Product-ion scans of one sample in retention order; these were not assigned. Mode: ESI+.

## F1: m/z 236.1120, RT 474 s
221.121 100
220.112 21
208.118 9
222.133 7
195.121 6
222.123 6
206.109 5
194.108 4
115.058 4
128.068 3

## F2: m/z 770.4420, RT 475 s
152.071 100
134.060 95
451.326 35
433.307 29
601.375 28
602.379 16
153.083 15
583.361 13
207.179 13
421.310 12
753.425 12
620.425 10
415.297 9
451.344 9

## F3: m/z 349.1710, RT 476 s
303.195 100
109.102 31
181.085 29
304.192 14
304.205 13
243.181 11
181.093 10
207.110 8
291.199 7
147.120 7
177.089 7
249.122 6
285.179 5
221.116 5

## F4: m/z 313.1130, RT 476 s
175.118 100
159.086 28
228.178 26
149.072 25
159.018 25
123.115 24
311.151 24
272.164 23
129.075 18
93.071 17
145.102 17
271.187 17
160.098 16
218.109 16

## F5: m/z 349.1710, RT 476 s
303.198 100
291.171 12
304.200 11
109.099 10
296.167 9
195.106 8
135.084 8
181.084 8
181.095 8
163.079 8
193.082 7
277.139 6
187.119 6
122.067 6

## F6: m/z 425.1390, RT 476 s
351.150 100
57.075 85
236.158 77
229.158 72
343.099 57
245.141 56
123.119 51
307.174 51
303.149 48
407.150 48
351.138 38
97.070 35
149.026 33
227.095 32

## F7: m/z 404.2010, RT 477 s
263.128 100
203.107 65
235.130 22
175.112 20
235.140 19
264.128 13
264.138 11
231.100 11
295.158 9
204.118 7
264.150 7
207.147 7
185.140 5
231.111 4

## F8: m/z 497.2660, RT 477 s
497.262 100
478.309 54
440.290 32
463.218 30
469.224 25
406.229 23
468.472 23
372.239 23
456.263 21
103.048 20
338.982 19
351.217 19
420.283 19
479.260 19

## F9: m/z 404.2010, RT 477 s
263.129 100
203.106 56
235.132 29
175.115 20
264.133 16
235.143 10
205.124 9
231.107 8
231.097 8
245.122 7
189.096 4
133.113 4
303.197 3
247.057 3

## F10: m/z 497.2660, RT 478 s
497.260 100
371.217 90
224.167 89
160.132 71
301.305 67
335.102 53
412.244 52
199.102 51
438.251 51
153.114 49
225.130 39
207.107 35
360.668 35
440.224 30

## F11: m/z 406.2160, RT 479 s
265.143 100
205.122 77
237.149 28
177.128 24
269.173 10
266.146 10
233.118 10
206.124 5
297.166 3

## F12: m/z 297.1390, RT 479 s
177.128 100
205.122 29
177.138 27
159.116 24
123.116 23
121.102 20
81.072 15
160.033 14
187.111 13
149.134 13
160.042 12
178.131 10
95.089 10
119.086 9

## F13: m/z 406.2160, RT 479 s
265.144 100
205.123 81
237.150 29
177.129 23
266.148 12
233.117 11
269.174 10
206.128 7
269.185 5
297.166 4
297.180 3

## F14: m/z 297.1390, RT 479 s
177.125 100
159.119 35
160.036 28
205.133 25
160.043 24
226.112 24
187.112 20
131.087 16
149.100 14
178.133 14
145.105 14
205.118 13
123.122 13
79.054 12

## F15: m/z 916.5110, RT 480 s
916.508 100
152.068 18
152.076 17
134.059 14
134.067 8
296.114 5
266.103 5
135.064 4
153.077 4
284.115 3
428.164 3
203.159 3
880.507 3
467.243 2

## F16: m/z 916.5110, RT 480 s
916.502 100
152.069 32
134.063 17
428.156 6
266.101 4
453.333 4
861.080 3
743.377 2
743.415 2
471.349 2
119.091 2
435.313 2
446.182 2
604.428 2

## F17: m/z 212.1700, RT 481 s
130.122 100
130.128 34
88.075 27
102.093 9
131.129 7
83.087 6
95.087 4
74.057 3

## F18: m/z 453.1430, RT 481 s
412.259 100
413.268 16
189.098 12
369.270 9
149.023 8
337.256 8
312.903 7
361.179 7
133.071 7
412.196 7
329.208 7
335.160 6
286.229 6
199.136 5

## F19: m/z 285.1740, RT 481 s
268.036 100
133.117 65
212.147 61
145.068 56
159.082 56
226.138 56
203.152 52
91.060 48
81.070 46
187.145 46
228.181 46
256.080 46
147.119 45
158.021 45

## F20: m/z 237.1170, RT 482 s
222.123 100
121.102 98
93.068 47
159.115 45
107.086 41
149.097 34
121.065 32
119.087 31
135.086 27
160.122 25
149.088 25
144.092 24
91.059 23
105.068 21

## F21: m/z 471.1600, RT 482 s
351.141 100
351.158 34
307.153 19
411.204 18
453.336 14
291.124 14
265.082 12
113.103 10
398.195 9
453.302 9
312.167 9
343.206 8
291.114 8
426.307 8

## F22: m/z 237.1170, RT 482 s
222.125 100
159.117 97
177.129 94
119.085 78
121.105 67
107.085 63
91.055 58
121.097 52
79.056 49
107.091 49
209.120 41
144.092 40
105.072 36
149.090 35

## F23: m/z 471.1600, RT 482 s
351.143 100
351.131 49
307.145 26
431.173 23
430.167 21
411.208 19
260.145 16
93.074 14
270.134 13
167.105 12
413.208 11
224.096 11
412.191 11
277.180 11

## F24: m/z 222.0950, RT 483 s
207.104 100
207.115 61
205.092 34
206.102 30
83.052 26
166.080 23
147.122 19
97.971 17
125.100 17
119.073 17
208.105 17
206.094 15
129.067 15
182.118 14

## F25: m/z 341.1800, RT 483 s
127.012 100
301.082 99
137.054 90
160.010 71
283.229 71
235.176 67
247.173 67
259.112 67
188.082 65
137.060 59
126.131 57
186.237 57
171.031 53
245.073 53

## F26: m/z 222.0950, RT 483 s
207.111 100
207.100 51
208.111 35
206.095 31
119.088 23
91.059 15
208.100 14
79.025 13
192.081 12
163.076 11
192.092 10
163.110 10
91.054 9
146.112 9

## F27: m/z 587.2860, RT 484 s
429.018 100
558.287 63
546.961 56
268.208 53
201.086 52
99.993 37
321.219 37
378.152 37
227.088 36
472.390 35
131.058 33
309.215 33
341.217 33
547.270 33

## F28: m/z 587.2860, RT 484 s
531.308 100
558.791 90
217.123 89
423.155 60
285.253 54
485.298 49
546.681 38
495.774 36
261.112 34
578.781 33
379.206 32
243.885 30
233.165 29
550.299 29

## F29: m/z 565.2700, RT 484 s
480.094 100
509.320 72
233.063 71
442.809 64
536.763 63
442.791 61
425.229 60
524.220 51
532.772 51
301.084 46
297.170 45
330.138 45
407.202 45
189.130 43

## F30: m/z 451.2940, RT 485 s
268.264 100
411.200 32
269.270 11

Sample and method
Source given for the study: cover crops
Preparation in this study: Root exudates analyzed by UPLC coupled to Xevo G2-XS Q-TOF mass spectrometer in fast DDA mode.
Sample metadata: material: root exudate
Dataset: CoverCrop RootExudates LCMS/MS DDA
Keywords: cover crops
